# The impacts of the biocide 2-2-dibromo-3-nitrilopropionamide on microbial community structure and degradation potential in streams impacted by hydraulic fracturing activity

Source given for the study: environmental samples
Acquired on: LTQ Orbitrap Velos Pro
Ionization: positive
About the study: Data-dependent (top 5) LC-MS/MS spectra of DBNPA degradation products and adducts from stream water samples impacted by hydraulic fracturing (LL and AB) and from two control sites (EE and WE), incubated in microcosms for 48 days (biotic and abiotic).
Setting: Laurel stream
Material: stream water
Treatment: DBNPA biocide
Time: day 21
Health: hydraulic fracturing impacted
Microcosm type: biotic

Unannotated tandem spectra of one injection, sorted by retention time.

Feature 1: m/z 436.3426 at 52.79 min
strong (>30%): 226.1915 336.2282 337.2317 417.3226 418.3437
medium (5-30%): 209.1650 210.1490 210.1683 227.1949 335.2441
weak (<5%): 166.1592 182.1539 211.1524 228.1595 308.2696 309.2536 325.2960 326.2805

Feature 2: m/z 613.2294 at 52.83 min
strong (>30%): 568.1722
medium (5-30%): 368.0763 368.2699 413.0761 505.1037 594.4379 595.0980
weak (<5%): 156.1276 202.1883 210.0760 262.1613 282.9720 401.2490 433.4599 467.7077 513.3459 531.8456 533.9883

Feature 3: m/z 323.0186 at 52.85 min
strong (>30%): 251.0340 295.0238 323.0187
medium (5-30%): 296.0272 305.0277
weak (<5%): 175.0025 223.0391 239.0336 252.0373 267.0289 278.0450 279.0289 306.0292 306.0433 306.0763

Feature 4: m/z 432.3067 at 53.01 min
strong (>30%): 387.0907 414.0799
medium (5-30%): 320.9198 386.0873 387.1818
weak (<5%): 120.0238 261.2061 310.7593 322.9172 387.1278 387.1377 396.0695 398.3250 404.0652 411.3695 415.0655 423.3495 423.8541

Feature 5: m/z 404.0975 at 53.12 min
strong (>30%): 387.0977 387.1339 395.3242
medium (5-30%): 120.0237 277.0129 306.0558 334.0499 350.0447 360.0870 363.9670 378.0403 381.9760 395.8256
weak (<5%): 231.0692 250.1897 346.2597 366.7021 386.9945

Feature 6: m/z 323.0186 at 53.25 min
strong (>30%): 304.0241 323.0186
medium (5-30%): 251.0340 295.0238 305.0275
weak (<5%): 175.0021 223.0391

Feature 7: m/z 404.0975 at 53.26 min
strong (>30%): 359.0594 385.0822 386.0854 394.8225 395.3236
medium (5-30%): 120.0234 197.7746 205.1035 248.2122 274.8842 290.7452 298.7517 332.7655 348.0488 358.0571 360.0510 375.0633 376.0474

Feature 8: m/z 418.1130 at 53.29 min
strong (>30%): 209.1649 309.2533 335.2440 374.0289 400.0817
medium (5-30%): 192.1383 210.1491 226.1923 259.2015 310.2569 317.2340 318.2177 336.2474 399.2512 399.3118 399.9814 400.0436 400.3324

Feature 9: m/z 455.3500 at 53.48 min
strong (>30%): 436.3365 437.3394
medium (5-30%): 209.1650 210.1683 226.1915 227.1950 336.2283 337.2317 418.3260
weak (<5%): 210.1489 211.1523 211.1719 327.2839 338.2342 344.3107 399.3693 419.3294 435.3334

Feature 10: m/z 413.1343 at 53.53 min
strong (>30%): 369.0800 395.0664 396.0694 396.1273
medium (5-30%): 175.0027 368.0765 378.1165
weak (<5%): 305.0921 306.0996 323.0813 324.0847 341.0917 342.0951 351.0694 367.0715 386.0696 396.7668 397.0715

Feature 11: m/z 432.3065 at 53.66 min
strong (>30%): 320.9193 322.9161
medium (5-30%): 208.9536 210.9503 318.9218 388.0919 389.0403 415.0815
weak (<5%): 210.1495 212.9473 310.7594 387.0905 388.1353 415.1505 415.2087 415.9595 416.0393 423.3532

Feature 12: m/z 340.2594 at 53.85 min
strong (>30%): 276.7278 331.2542
medium (5-30%): 210.1490 227.1755 228.1595 277.2296 322.0348
weak (<5%): 209.1649 211.1523 267.7227 285.2410 294.0396 312.0507 322.0712 322.2486 330.2462 330.7491 331.7556

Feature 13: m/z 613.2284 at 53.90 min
strong (>30%): 368.0781 568.1740
medium (5-30%): 200.9473 337.2060 370.1415 419.0645 505.1061 540.1183 564.0569 568.1109 594.4245 595.1031 595.2227
weak (<5%): 237.9155 360.4383 368.2853 382.4218 526.0688

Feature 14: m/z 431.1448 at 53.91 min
strong (>30%): 386.0872 413.0768
medium (5-30%): 216.1231 320.9193
weak (<5%): 217.1263 298.2011 318.9222 368.0746 395.0662 402.0606 412.0454

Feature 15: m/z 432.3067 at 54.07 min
strong (>30%): 387.0905 414.0799 414.1450
medium (5-30%): 386.0872 387.1813
weak (<5%): 320.9203 322.9173 369.0871 369.1936 387.1283 387.1360 396.0674 413.9549 413.9684 415.0655 423.3524

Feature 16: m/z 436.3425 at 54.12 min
strong (>30%): 226.1915 336.2282 337.2317 417.3224
medium (5-30%): 209.1650 210.1490 210.1682 211.1523 227.1949 418.3256
weak (<5%): 182.1539 227.1748 228.1596 229.1631 309.2540 310.2576 326.2805 335.2443

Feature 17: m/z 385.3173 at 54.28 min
strong (>30%): 368.0767
medium (5-30%): 334.7277 367.0924
weak (<5%): 175.0028 234.1779 313.0977 314.7122 335.2289 350.0659 353.2071 357.0593 367.0650 367.2224

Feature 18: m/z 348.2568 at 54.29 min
strong (>30%): 339.2517 339.7436
medium (5-30%): 276.2121 290.7071 303.0400 321.0508 330.7384
weak (<5%): 200.0947 226.1437 267.8666 267.9369 268.8509 269.9346 282.1939 284.7254 320.0193 331.0713 338.7466

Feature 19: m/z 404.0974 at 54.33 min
strong (>30%): 359.0596 385.0819 386.0850
medium (5-30%): 149.8674 153.0401 206.1519 216.1658 339.9603 353.8822 359.1026 360.0491 371.1586 371.2392 375.0628 386.1147 395.1949 395.3242 398.6984

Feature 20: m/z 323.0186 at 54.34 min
strong (>30%): 304.0241
medium (5-30%): 251.0340 295.0238 305.0275 323.0187
weak (<5%): 223.0389 304.0443

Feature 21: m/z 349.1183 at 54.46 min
strong (>30%): 321.0507
medium (5-30%): 201.1023 303.0401 331.0713 339.2516 339.7425 340.2449
weak (<5%): 267.8666 267.9368 269.8644 269.9346 276.2122 290.7072 291.2090 306.0394 330.7381 339.7611 340.7467

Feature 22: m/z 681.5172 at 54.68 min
strong (>30%): 436.3366 662.5048 681.5179
medium (5-30%): 209.1651 326.2805 327.2841 336.2284 337.2317 435.3334 437.3398 453.3638 454.3467 553.4515 644.4947 663.5081
weak (<5%): 226.1915 452.3599 563.3997

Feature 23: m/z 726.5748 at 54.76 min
strong (>30%): 708.4730
medium (5-30%): 338.2141 595.3907 609.4054 612.4869 664.4843 681.4598 682.4943 690.4628
weak (<5%): 213.9124 308.8407 337.2139 340.2537 354.2363 388.8701 476.4645 561.9855 648.2250

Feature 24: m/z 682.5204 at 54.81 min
strong (>30%): 682.5212
medium (5-30%): 209.1653 327.2845 336.2289 337.2323 435.3340 436.3373 437.3402 454.3680 663.5086 664.5110
weak (<5%): 210.1686 326.2809 338.2347 453.3643 455.3502 554.4548 645.4981

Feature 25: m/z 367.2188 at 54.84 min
strong (>30%): 350.0660 358.2137 358.7152
medium (5-30%): 209.1649 245.1298 349.2084 357.2169 357.7103
weak (<5%): 236.1247 254.1347 303.6879 348.2118 349.0817 349.7094

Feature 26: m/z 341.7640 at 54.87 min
strong (>30%): 210.1489 277.2295 277.7309 331.7557 332.2572
medium (5-30%): 209.1650 211.1522 227.1755 228.1595 228.1788 276.7278 278.2324 332.7587
weak (<5%): 210.1683 212.1552 229.1628 268.2240 268.7252

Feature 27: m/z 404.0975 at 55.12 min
strong (>30%): 387.0986 387.1339
medium (5-30%): 360.0864 363.9671 378.0396 381.9773
weak (<5%): 153.9567 156.9070 286.9987 323.9294 334.0490 350.0441 362.1561 369.0865 386.0873 393.9377 395.6895 395.7955

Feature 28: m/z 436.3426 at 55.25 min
strong (>30%): 226.1915 336.2281 337.2315 417.3225
medium (5-30%): 209.1650 210.1490 210.1683 227.1949 335.2442 418.3257
weak (<5%): 182.1540 211.1522 227.1747 228.1595 309.2536 310.2569 325.2968 326.2805

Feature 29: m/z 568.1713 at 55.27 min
strong (>30%): 351.0694 368.0767 369.0801 506.1064 524.1171 551.1643
medium (5-30%): 201.1024 202.1056 343.3067 350.0659 453.3439
weak (<5%): 209.1647 435.3335 476.1177 505.1028 523.1140 533.1553 551.4633

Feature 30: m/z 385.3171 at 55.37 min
strong (>30%): 368.0766
medium (5-30%): 367.0921
weak (<5%): 175.0026 210.0786 313.0970 314.1007 334.7273 335.2281 350.0663 357.0585 357.0859 375.2938
